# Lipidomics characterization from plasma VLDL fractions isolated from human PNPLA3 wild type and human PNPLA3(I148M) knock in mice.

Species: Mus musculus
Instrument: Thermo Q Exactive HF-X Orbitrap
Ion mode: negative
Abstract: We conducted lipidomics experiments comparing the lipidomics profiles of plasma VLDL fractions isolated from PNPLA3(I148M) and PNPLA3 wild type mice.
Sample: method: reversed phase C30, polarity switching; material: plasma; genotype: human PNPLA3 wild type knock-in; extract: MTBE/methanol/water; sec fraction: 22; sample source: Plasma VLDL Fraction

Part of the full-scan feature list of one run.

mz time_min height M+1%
607.8530 7.45 7.8e4 -
505.9042 7.45 6.2e4 -
256.9556 7.48 6.8e4 -
619.8706 7.49 7.9e4 -
201.0989 7.51 7.1e4 -
249.1192 7.52 9.3e4 -
317.0967 7.52 5.7e4 -
267.0680 7.54 6.2e4 -
392.8201 7.54 5.8e4 -
688.9580 7.54 5.7e4 -
466.9449 7.55 8.5e4 -
224.9655 7.58 1.3e5 -
688.7874 7.58 9.3e4 -
585.9094 7.58 7.4e4 -
571.8942 7.58 5.3e4 -
504.8783 7.58 5.2e4 -
242.1766 7.60 1.0e5 -
346.8846 7.60 6.1e4 -
793.6303 7.61 1.1e5 -
226.9656 7.63 1.3e5 -
736.5867 7.63 9.0e4 -
621.8682 7.63 8.5e4 -
762.6028 7.64 1.2e5 -
221.9995 7.64 5.5e4 -
343.1244 7.66 8.3e4 -
284.9429 7.66 7.6e4 -
460.8922 7.66 5.7e4 -
273.0339 7.67 1.4e5 -
623.8655 7.67 7.6e4 -
727.6510 7.67 6.5e4 -
212.8818 7.67 6.3e4 -
744.6016 7.67 5.6e4 -
235.9193 7.67 5.4e4 -
248.9369 7.69 1.3e5 -
245.9891 7.69 8.1e4 -
838.9492 7.69 6.8e4 -
660.8172 7.69 6.1e4 -
248.8298 7.71 9.9e4 -
353.9550 7.71 6.8e4 -
301.5246 7.71 6.4e4 -
640.8105 7.73 1.6e5 -
479.3209 7.73 1.3e5 -
331.9733 7.73 1.1e5 -
574.8181 7.73 6.5e4 -
534.8670 7.73 6.2e4 -
219.0985 7.73 5.8e4 -
299.0979 7.74 5.8e4 -
670.8389 7.76 9.3e4 -
262.9897 7.76 8.8e4 -
763.6052 7.76 5.8e4 -
249.1191 7.79 9.1e4 -
244.1140 7.79 8.1e4 -
249.9639 7.80 8.2e4 -
229.0083 7.80 5.5e4 -
236.9299 7.82 1.2e5 -
346.9974 7.85 7.0e4 -
343.1239 7.85 6.5e4 -
582.8833 7.85 5.3e4 -
247.7950 7.86 8.5e4 -
237.0757 7.86 7.0e4 -
480.9607 7.86 6.6e4 -
357.0640 7.86 6.6e4 -
358.0865 7.86 6.1e4 -
256.9556 7.86 5.8e4 -
644.8050 7.89 8.9e4 -
325.1845 7.89 7.8e4 -
249.2198 7.91 6.3e4 -
280.0898 7.92 5.4e4 -
554.9386 7.95 8.4e4 -
353.9550 7.95 6.8e4 -
226.9656 7.96 1.1e5 -
727.6490 7.98 7.6e4 -
384.9487 7.98 6.8e4 -
248.9368 7.99 1.4e5 -
249.9638 7.99 8.7e4 -
540.9240 7.99 7.3e4 -
690.7846 8.01 7.3e4 -
330.1120 8.02 9.7e4 -
666.8440 8.02 6.1e4 -
249.1169 8.04 9.6e4 -
250.9806 8.04 6.9e4 -
212.9648 8.05 8.6e4 -
253.1448 8.05 6.6e4 -
299.0978 8.05 6.3e4 -
376.0682 8.07 5.9e4 -
224.9630 8.08 1.3e5 -
256.9555 8.08 6.9e4 -
556.8713 8.08 6.4e4 -
249.9635 8.11 7.4e4 -
209.1543 8.13 6.6e4 -
346.9973 8.14 6.5e4 -
249.2139 8.16 7.7e4 -
844.9484 8.17 6.9e4 -
245.9890 8.19 9.6e4 -
244.1139 8.19 7.9e4 -
794.9517 8.19 7.2e4 -
376.0681 8.20 8.0e4 -
840.9453 8.22 5.4e4 -
224.9665 8.23 1.3e5 -
460.8917 8.23 6.4e4 -
249.0096 8.24 1.4e5 -
249.2139 8.24 7.9e4 -
267.0680 8.24 7.3e4 -
294.9540 8.24 6.2e4 -
773.6433 8.26 6.2e4 -
367.1345 8.29 5.3e4 -
248.9325 8.30 8.0e4 -
210.8839 8.32 7.1e4 -
299.9191 8.32 6.0e4 -
243.0605 8.33 8.5e4 -
456.8977 8.33 7.7e4 -
249.9640 8.35 8.0e4 -
299.0981 8.35 7.3e4 -
745.5755 8.35 6.3e4 -
588.8353 8.36 7.0e4 -
267.0680 8.36 6.4e4 -
331.9731 8.38 9.7e4 -
237.0758 8.38 8.7e4 -
756.9452 8.38 6.6e4 -
590.8979 8.39 8.1e4 -
304.9143 8.39 5.5e4 -
224.9630 8.41 1.1e5 -
690.7827 8.44 7.1e4 -
490.8588 8.44 5.4e4 -
688.9585 8.45 6.4e4 -
556.8720 8.45 5.3e4 -
456.8985 8.47 6.3e4 -
235.9192 8.47 5.3e4 -
212.8819 8.47 5.3e4 -
248.9364 8.50 1.4e5 -
424.8886 8.50 8.7e4 -
343.1243 8.50 8.5e4 -
249.9630 8.50 7.0e4 -
486.9521 8.50 6.1e4 -
636.8778 8.50 5.9e4 -
362.8760 8.50 5.5e4 -
346.8599 8.51 5.4e4 -
534.9316 8.53 9.4e4 -
325.1845 8.53 8.5e4 -
249.2140 8.53 7.5e4 -
458.8948 8.53 6.4e4 -
208.0726 8.54 8.8e4 -
376.0681 8.55 7.1e4 -
598.9225 8.55 5.9e4 -
586.8379 8.55 5.7e4 -
253.1448 8.57 7.9e4 -
230.0415 8.58 7.0e4 -
249.9640 8.61 9.4e4 -
472.9364 8.63 8.5e4 -
384.9485 8.63 7.4e4 -
249.0096 8.64 1.5e5 -
514.9216 8.64 5.9e4 -
330.1121 8.66 6.7e4 -
540.9239 8.67 7.5e4 -
249.0234 8.69 1.7e5 -
514.8939 8.69 9.7e4 -
250.9805 8.69 7.4e4 -
248.9370 8.70 1.6e5 -
838.9487 8.70 8.7e4 -
456.8984 8.70 5.6e4 -
492.8562 8.73 5.9e4 -
590.8978 8.76 7.1e4 -
243.0605 8.76 6.6e4 -
466.9450 8.79 6.2e4 -
249.2136 8.81 1.3e5 -
359.1083 8.81 9.1e4 -
362.9419 8.82 6.6e4 -
690.7831 8.82 5.3e4 -
299.0981 8.83 7.6e4 -
586.8384 8.83 6.2e4 -
399.9597 8.85 5.2e4 -
249.0096 8.86 1.6e5 -
735.5820 8.86 7.3e4 -
249.9639 8.89 6.8e4 -
376.0681 8.89 6.0e4 -
294.9541 8.92 6.7e4 -
224.9665 8.98 1.1e5 -
249.1173 9.01 9.6e4 -
456.8974 9.04 5.7e4 -
267.0680 9.06 7.1e4 -
586.8374 9.07 6.6e4 -
814.6027 9.09 7.0e4 -
247.7951 9.10 8.2e4 -
239.0671 9.10 5.6e4 -
458.8946 9.10 5.5e4 -
582.8826 9.12 7.0e4 -
224.9630 9.13 1.3e5 -
346.9975 9.13 7.5e4 -
492.8564 9.13 6.4e4 -
590.8984 9.13 5.7e4 -
424.8893 9.13 5.6e4 -
249.9639 9.17 7.4e4 -
652.8289 9.19 1.0e5 -
534.9320 9.19 8.2e4 -
236.9299 9.20 8.0e4 -
249.1152 9.22 5.8e4 -
378.9321 9.23 5.4e4 -
514.8939 9.26 9.2e4 -
244.1139 9.26 7.6e4 -
294.9543 9.26 7.5e4 -
